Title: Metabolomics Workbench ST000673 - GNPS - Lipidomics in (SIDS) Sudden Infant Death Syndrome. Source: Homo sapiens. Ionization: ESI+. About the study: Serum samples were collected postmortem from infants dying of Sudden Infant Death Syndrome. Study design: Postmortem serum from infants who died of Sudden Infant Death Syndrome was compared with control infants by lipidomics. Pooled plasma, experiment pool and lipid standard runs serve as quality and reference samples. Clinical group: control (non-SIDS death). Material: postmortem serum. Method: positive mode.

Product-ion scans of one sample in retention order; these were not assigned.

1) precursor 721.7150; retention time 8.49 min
Mass | abundance
--- | ---
604.603 | 1.000
622.613 | 0.420
721.712 | 0.384
580.537 | 0.300
236.237 | 0.173
184.072 | 0.068
606.546 | 0.054
630.625 | 0.052
616.176 | 0.049
264.270 | 0.048
586.587 | 0.047
254.250 | 0.043
59.067 | 0.034

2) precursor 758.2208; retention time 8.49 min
Mass | abundance
--- | ---
758.221 | 1.000
281.052 | 0.166
503.109 | 0.127
429.091 | 0.083
341.018 | 0.078
355.071 | 0.051
415.036 | 0.046
221.084 | 0.030
147.066 | 0.016
184.074 | 0.016
207.033 | 0.012
326.965 | 0.012
295.100 | 0.011
267.002 | 0.008

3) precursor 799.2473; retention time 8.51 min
Mass | abundance
--- | ---
799.245 | 1.000
184.073 | 0.124
59.064 | 0.079
782.564 | 0.069
760.588 | 0.057
391.285 | 0.017
723.487 | 0.017
781.571 | 0.014
780.525 | 0.014
392.284 | 0.014
783.555 | 0.012
760.562 | 0.009
781.622 | 0.008
781.654 | 0.007

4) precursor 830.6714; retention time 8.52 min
Mass | abundance
--- | ---
823.666 | 1.000
778.611 | 0.222
764.591 | 0.222
822.709 | 0.190
184.073 | 0.132
654.624 | 0.106
640.594 | 0.103
824.663 | 0.102
763.629 | 0.088
821.706 | 0.047
762.635 | 0.035
779.624 | 0.034

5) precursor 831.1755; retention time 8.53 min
Mass | abundance
--- | ---
823.661 | 1.000
824.665 | 0.822
831.173 | 0.730
778.604 | 0.198
765.594 | 0.145
779.596 | 0.108
654.624 | 0.104
822.697 | 0.090
655.614 | 0.090
641.605 | 0.090
764.572 | 0.086
821.713 | 0.081
779.621 | 0.074
184.072 | 0.065

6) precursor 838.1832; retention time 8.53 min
Mass | abundance
--- | ---
778.605 | 1.000
779.609 | 0.904
654.613 | 0.603
655.616 | 0.401
838.180 | 0.362

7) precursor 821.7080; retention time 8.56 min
Mass | abundance
--- | ---
821.705 | 1.000
762.634 | 0.189
638.641 | 0.052
763.609 | 0.041
762.573 | 0.023
638.594 | 0.014
184.074 | 0.011
815.712 | 0.006
804.549 | 0.006
792.124 | 0.006

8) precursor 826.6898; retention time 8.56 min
Mass | abundance
--- | ---
815.699 | 1.000
778.605 | 0.331
184.072 | 0.294
808.701 | 0.221
654.617 | 0.139
646.649 | 0.113
816.704 | 0.069
767.601 | 0.041
264.268 | 0.039
628.639 | 0.033

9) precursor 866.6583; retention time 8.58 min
Mass | abundance
--- | ---
866.665 | 1.000
837.678 | 0.906
778.611 | 0.168
838.682 | 0.107
654.618 | 0.095
835.176 | 0.071
184.074 | 0.054
808.575 | 0.037
836.683 | 0.028

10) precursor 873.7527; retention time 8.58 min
Mass | abundance
--- | ---
815.698 | 1.000
873.750 | 0.156
184.073 | 0.153

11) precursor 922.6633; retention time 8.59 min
Mass | abundance
--- | ---
922.660 | 1.000
837.677 | 0.877
778.604 | 0.171
654.615 | 0.068
860.666 | 0.048
840.681 | 0.037
757.561 | 0.036
863.588 | 0.031

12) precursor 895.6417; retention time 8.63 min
Mass | abundance
--- | ---
895.641 | 1.000
837.678 | 0.624
778.607 | 0.180
654.616 | 0.063
835.669 | 0.022

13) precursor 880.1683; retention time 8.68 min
Mass | abundance
--- | ---
837.682 | 1.000
184.073 | 0.676
880.168 | 0.286
838.680 | 0.219
778.613 | 0.210
185.075 | 0.101
654.611 | 0.064
756.569 | 0.055
757.566 | 0.052
863.699 | 0.043
849.164 | 0.042
835.671 | 0.039
839.692 | 0.037
859.669 | 0.036

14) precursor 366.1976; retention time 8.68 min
Mass | abundance
--- | ---
279.093 | 1.000
88.114 | 0.448
201.052 | 0.114
331.254 | 0.052
349.280 | 0.043
181.060 | 0.031

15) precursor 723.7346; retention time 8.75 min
Mass | abundance
--- | ---
723.725 | 1.000
706.503 | 0.956
608.566 | 0.364
370.356 | 0.359
59.063 | 0.307
663.450 | 0.282
88.114 | 0.258
369.349 | 0.229
580.340 | 0.125
636.538 | 0.124
624.618 | 0.121
618.631 | 0.118
706.673 | 0.099
607.377 | 0.092

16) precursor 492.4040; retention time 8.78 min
Mass | abundance
--- | ---
102.128 | 1.000
492.405 | 0.648
475.299 | 0.208
363.172 | 0.168
419.237 | 0.107
307.109 | 0.059
101.109 | 0.058
88.116 | 0.037
251.045 | 0.037

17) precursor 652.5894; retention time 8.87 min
Mass | abundance
--- | ---
634.640 | 1.000
265.272 | 0.212
652.594 | 0.199
264.267 | 0.154
616.625 | 0.094
266.275 | 0.081
283.282 | 0.032

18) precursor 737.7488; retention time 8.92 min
Mass | abundance
--- | ---
737.747 | 1.000
88.114 | 0.287
632.633 | 0.198
650.642 | 0.080
264.267 | 0.035
702.582 | 0.016
614.622 | 0.015
579.532 | 0.015

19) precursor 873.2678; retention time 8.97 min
Mass | abundance
--- | ---
873.267 | 1.000
786.599 | 0.547
815.702 | 0.125
184.073 | 0.066
59.062 | 0.059
837.696 | 0.020
814.568 | 0.019

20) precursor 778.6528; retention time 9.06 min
Mass | abundance
--- | ---
778.656 | 1.000
743.617 | 0.982
473.328 | 0.247
221.048 | 0.156
761.631 | 0.125
725.607 | 0.082
461.293 | 0.061
617.183 | 0.047
489.327 | 0.045
760.644 | 0.040
237.041 | 0.037
491.342 | 0.031
713.566 | 0.031

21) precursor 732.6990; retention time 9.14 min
Mass | abundance
--- | ---
732.698 | 1.000
88.113 | 0.120
184.073 | 0.068
547.332 | 0.049
370.356 | 0.013
133.085 | 0.009
369.353 | 0.009
185.075 | 0.008
177.113 | 0.008
503.306 | 0.007
367.335 | 0.007
371.355 | 0.006
74.098 | 0.005

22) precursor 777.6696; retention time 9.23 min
Mass | abundance
--- | ---
777.671 | 1.000
641.631 | 0.189
717.585 | 0.078
59.063 | 0.075
660.670 | 0.073
640.614 | 0.051
592.368 | 0.051
184.076 | 0.047
676.654 | 0.043
640.645 | 0.042
760.729 | 0.034
592.339 | 0.034
102.092 | 0.026
760.766 | 0.023

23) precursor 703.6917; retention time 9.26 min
Mass | abundance
--- | ---
703.697 | 1.000
184.073 | 0.327
640.641 | 0.042
343.255 | 0.025
344.273 | 0.017
685.688 | 0.014
701.452 | 0.012

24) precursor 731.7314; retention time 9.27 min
Mass | abundance
--- | ---
731.726 | 1.000
184.073 | 0.296
74.098 | 0.239
729.293 | 0.021
714.618 | 0.015
729.244 | 0.012
713.692 | 0.011
729.202 | 0.009

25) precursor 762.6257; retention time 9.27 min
Mass | abundance
--- | ---
680.620 | 1.000
545.457 | 0.874
517.423 | 0.867
467.409 | 0.863
184.073 | 0.480
465.394 | 0.314
601.518 | 0.301
463.377 | 0.253
745.633 | 0.246
519.439 | 0.134
491.409 | 0.110
573.489 | 0.105
261.221 | 0.101
727.626 | 0.088

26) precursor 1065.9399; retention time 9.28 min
Mass | abundance
--- | ---
391.282 | 1.000
640.626 | 0.673
1065.933 | 0.534
675.663 | 0.333
149.023 | 0.103
279.159 | 0.079
658.664 | 0.069
408.308 | 0.052
1048.923 | 0.043
261.147 | 0.041
360.352 | 0.037
681.645 | 0.036
167.034 | 0.031
658.617 | 0.030

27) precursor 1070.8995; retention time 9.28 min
Mass | abundance
--- | ---
1070.889 | 1.000
680.618 | 0.987
413.267 | 0.908
663.458 | 0.034
1010.533 | 0.033
369.356 | 0.031
414.273 | 0.030
903.731 | 0.030

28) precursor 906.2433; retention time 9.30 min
Mass | abundance
--- | ---
429.089 | 1.000
355.069 | 0.643
341.019 | 0.261
281.051 | 0.216
184.073 | 0.211
221.084 | 0.183
503.110 | 0.088
889.229 | 0.084
295.101 | 0.075
415.035 | 0.057
207.031 | 0.055
400.983 | 0.042
147.065 | 0.040
267.000 | 0.038

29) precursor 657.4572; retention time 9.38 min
Mass | abundance
--- | ---
616.179 | 1.000
592.368 | 0.314
640.452 | 0.164
338.075 | 0.159
310.053 | 0.143
557.144 | 0.128
657.456 | 0.125
370.347 | 0.120
592.392 | 0.118
622.441 | 0.108
610.390 | 0.107
309.050 | 0.095
440.385 | 0.091
303.901 | 0.075

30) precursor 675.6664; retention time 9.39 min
Mass | abundance
--- | ---
640.629 | 1.000
360.352 | 0.147
675.661 | 0.133
616.175 | 0.031

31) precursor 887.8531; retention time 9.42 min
Mass | abundance
--- | ---
887.845 | 1.000
786.595 | 0.333
88.114 | 0.125
800.655 | 0.117
782.739 | 0.096
717.593 | 0.073
852.590 | 0.072
800.741 | 0.056
184.073 | 0.054
870.681 | 0.044
578.530 | 0.042
819.635 | 0.042
804.501 | 0.040
827.730 | 0.036

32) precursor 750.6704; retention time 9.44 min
Mass | abundance
--- | ---
88.113 | 1.000
493.422 | 0.153
549.485 | 0.149
732.721 | 0.130
715.582 | 0.118
533.464 | 0.084
479.401 | 0.083
617.185 | 0.080
733.617 | 0.073
550.563 | 0.071
733.763 | 0.071
505.434 | 0.070
521.451 | 0.070
439.376 | 0.066

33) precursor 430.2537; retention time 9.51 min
Mass | abundance
--- | ---
88.114 | 1.000
430.252 | 0.674
102.129 | 0.395
165.092 | 0.329
166.091 | 0.191
413.202 | 0.128
413.368 | 0.128
384.343 | 0.103
413.246 | 0.099
206.131 | 0.086
89.117 | 0.064
157.098 | 0.063
149.089 | 0.055
311.302 | 0.053

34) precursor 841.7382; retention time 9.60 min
Mass | abundance
--- | ---
520.444 | 1.000
519.440 | 0.716
824.688 | 0.437
624.509 | 0.348
544.443 | 0.286
543.441 | 0.162
522.460 | 0.124
542.433 | 0.098
521.457 | 0.094
287.239 | 0.090
623.505 | 0.090
600.503 | 0.084
257.211 | 0.074
602.520 | 0.064

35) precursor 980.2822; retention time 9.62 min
Mass | abundance
--- | ---
980.276 | 1.000
963.725 | 0.241
429.089 | 0.110
503.108 | 0.083
281.051 | 0.061
355.068 | 0.058
221.083 | 0.032
341.020 | 0.029
655.493 | 0.025
415.038 | 0.015
945.794 | 0.014
291.231 | 0.014
295.105 | 0.013
369.124 | 0.010

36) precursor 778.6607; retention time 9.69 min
Mass | abundance
--- | ---
743.620 | 1.000
473.328 | 0.303
221.048 | 0.181
481.426 | 0.135
521.454 | 0.131
561.486 | 0.130
761.630 | 0.130
522.525 | 0.122
519.440 | 0.114
725.608 | 0.094
507.439 | 0.084
461.295 | 0.076
760.753 | 0.054
491.339 | 0.048

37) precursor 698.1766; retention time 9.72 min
Mass | abundance
--- | ---
638.153 | 1.000
698.176 | 0.382
594.169 | 0.222
521.144 | 0.088
656.171 | 0.084
579.131 | 0.032

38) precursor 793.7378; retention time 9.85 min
Mass | abundance
--- | ---
576.506 | 1.000
520.445 | 0.991
496.444 | 0.970
519.441 | 0.512
495.440 | 0.453
575.504 | 0.344
548.475 | 0.230
494.428 | 0.144
522.460 | 0.101
547.470 | 0.089
550.493 | 0.085
493.428 | 0.077
578.524 | 0.072
604.537 | 0.066

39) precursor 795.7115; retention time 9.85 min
Mass | abundance
--- | ---
795.714 | 1.000
578.515 | 0.111
497.447 | 0.108
521.447 | 0.099
522.448 | 0.093
577.511 | 0.075
498.453 | 0.065
520.445 | 0.058
496.441 | 0.053
576.507 | 0.042
495.434 | 0.034
549.477 | 0.023
552.495 | 0.022
524.461 | 0.020

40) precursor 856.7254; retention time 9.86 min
Mass | abundance
--- | ---
856.730 | 1.000
559.472 | 0.150
839.711 | 0.103
599.499 | 0.090
561.486 | 0.086
597.487 | 0.061
791.549 | 0.045
184.073 | 0.044
761.499 | 0.042
601.521 | 0.035
575.499 | 0.033
519.435 | 0.031
521.456 | 0.026
573.484 | 0.018

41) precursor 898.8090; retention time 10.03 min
Mass | abundance
--- | ---
601.511 | 1.000
881.751 | 0.955
600.508 | 0.826
599.499 | 0.627
603.526 | 0.420
602.523 | 0.381
598.490 | 0.307
597.486 | 0.113
863.737 | 0.102
551.502 | 0.047

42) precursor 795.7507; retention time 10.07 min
Mass | abundance
--- | ---
522.459 | 1.000
496.443 | 0.909
578.522 | 0.893
495.440 | 0.512
521.455 | 0.504
550.490 | 0.256
577.517 | 0.212
524.474 | 0.125
549.484 | 0.124
523.469 | 0.057
778.698 | 0.041

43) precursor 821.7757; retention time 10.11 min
Mass | abundance
--- | ---
524.476 | 1.000
548.476 | 0.864
576.506 | 0.801
522.460 | 0.554
523.472 | 0.488
547.472 | 0.446
604.537 | 0.445
521.456 | 0.334
575.503 | 0.315
550.489 | 0.159
603.532 | 0.147
520.446 | 0.133
578.523 | 0.129
519.442 | 0.073

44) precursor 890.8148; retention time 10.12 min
Mass | abundance
--- | ---
890.808 | 1.000
88.114 | 0.163
577.520 | 0.081
579.532 | 0.058
873.742 | 0.023
575.503 | 0.017
603.537 | 0.017
617.513 | 0.013
873.790 | 0.007
59.064 | 0.007
88.079 | 0.007

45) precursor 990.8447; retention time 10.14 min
Mass | abundance
--- | ---
990.844 | 1.000
355.069 | 0.428
371.100 | 0.421
372.105 | 0.207
445.117 | 0.191
930.690 | 0.175
429.091 | 0.171
341.018 | 0.143
973.771 | 0.114
356.063 | 0.112
281.052 | 0.108
357.070 | 0.107
446.123 | 0.085
223.065 | 0.078

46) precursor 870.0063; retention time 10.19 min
Mass | abundance
--- | ---
782.579 | 1.000
598.618 | 0.375
599.507 | 0.250

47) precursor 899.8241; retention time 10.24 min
Mass | abundance
--- | ---
602.520 | 1.000
882.759 | 0.950
600.505 | 0.919
601.517 | 0.579
599.501 | 0.509
604.536 | 0.407
626.521 | 0.346
576.506 | 0.290
603.533 | 0.204
575.502 | 0.170
625.517 | 0.150
864.748 | 0.129
598.489 | 0.068
578.521 | 0.044

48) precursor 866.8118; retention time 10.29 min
Mass | abundance
--- | ---
866.810 | 1.000
88.114 | 0.161
551.506 | 0.021
579.534 | 0.015
549.487 | 0.014
59.063 | 0.011
577.517 | 0.011
523.469 | 0.009

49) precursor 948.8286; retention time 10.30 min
Mass | abundance
--- | ---
603.534 | 1.000
649.519 | 0.282
931.774 | 0.210
647.503 | 0.135
651.535 | 0.105
627.535 | 0.077
311.238 | 0.060
339.291 | 0.037
601.519 | 0.032
293.226 | 0.030

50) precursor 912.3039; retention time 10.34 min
Mass | abundance
--- | ---
912.316 | 1.000
608.858 | 0.255
607.852 | 0.236
609.864 | 0.191
611.878 | 0.148
610.872 | 0.134
612.878 | 0.049
615.537 | 0.044
612.899 | 0.030
895.771 | 0.028
894.867 | 0.028
612.613 | 0.027
613.874 | 0.022
613.529 | 0.022

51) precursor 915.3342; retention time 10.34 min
Mass | abundance
--- | ---
915.333 | 1.000
611.879 | 0.396
610.872 | 0.392
612.885 | 0.252
613.891 | 0.094
609.863 | 0.040
614.894 | 0.019
59.063 | 0.015

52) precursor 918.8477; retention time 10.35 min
Mass | abundance
--- | ---
613.891 | 1.000
614.895 | 0.697
918.845 | 0.500
88.114 | 0.142
612.886 | 0.078
615.899 | 0.044

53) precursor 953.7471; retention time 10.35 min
Mass | abundance
--- | ---
953.751 | 1.000
936.805 | 0.272
653.539 | 0.160
654.547 | 0.159
655.558 | 0.087
603.530 | 0.062
613.905 | 0.059
631.559 | 0.058
846.551 | 0.054
605.545 | 0.046
577.526 | 0.044
614.894 | 0.044
893.656 | 0.042
604.535 | 0.040

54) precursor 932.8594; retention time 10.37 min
Mass | abundance
--- | ---
932.856 | 1.000
102.129 | 0.116
74.099 | 0.044
603.539 | 0.011
649.494 | 0.011
627.535 | 0.010
914.834 | 0.008
625.512 | 0.007
100.112 | 0.006
75.104 | 0.006

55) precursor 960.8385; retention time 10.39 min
Mass | abundance
--- | ---
102.128 | 1.000
613.888 | 0.297
925.777 | 0.207
103.132 | 0.199
943.795 | 0.108
59.064 | 0.072
857.758 | 0.065
612.880 | 0.052
104.073 | 0.046
60.083 | 0.046
614.893 | 0.041
958.306 | 0.036
943.864 | 0.036
103.089 | 0.032

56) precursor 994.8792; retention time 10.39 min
Mass | abundance
--- | ---
994.878 | 1.000
88.113 | 0.141
102.128 | 0.022
879.690 | 0.013
369.353 | 0.010
100.113 | 0.010
605.556 | 0.006
103.130 | 0.005

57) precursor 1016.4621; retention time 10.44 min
Mass | abundance
--- | ---
116.143 | 1.000
1016.455 | 0.629
915.328 | 0.130
956.732 | 0.105
931.755 | 0.076
117.147 | 0.056
931.783 | 0.048
601.529 | 0.047
957.689 | 0.042
931.810 | 0.042
369.345 | 0.039
915.278 | 0.034

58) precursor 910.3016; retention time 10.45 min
Mass | abundance
--- | ---
910.299 | 1.000
606.843 | 0.151
605.842 | 0.117
608.860 | 0.108
607.853 | 0.106
609.867 | 0.084
610.876 | 0.066
905.759 | 0.041
611.884 | 0.026
612.877 | 0.020
604.850 | 0.012
610.910 | 0.009
611.856 | 0.008
625.527 | 0.007

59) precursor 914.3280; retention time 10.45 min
Mass | abundance
--- | ---
914.325 | 1.000
610.870 | 0.287
609.865 | 0.270
611.877 | 0.250
612.885 | 0.123
613.890 | 0.045
608.862 | 0.022
592.532 | 0.010

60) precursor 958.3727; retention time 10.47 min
Mass | abundance
--- | ---
958.375 | 1.000
88.113 | 0.110
59.063 | 0.051
102.131 | 0.046
673.493 | 0.026
941.763 | 0.018
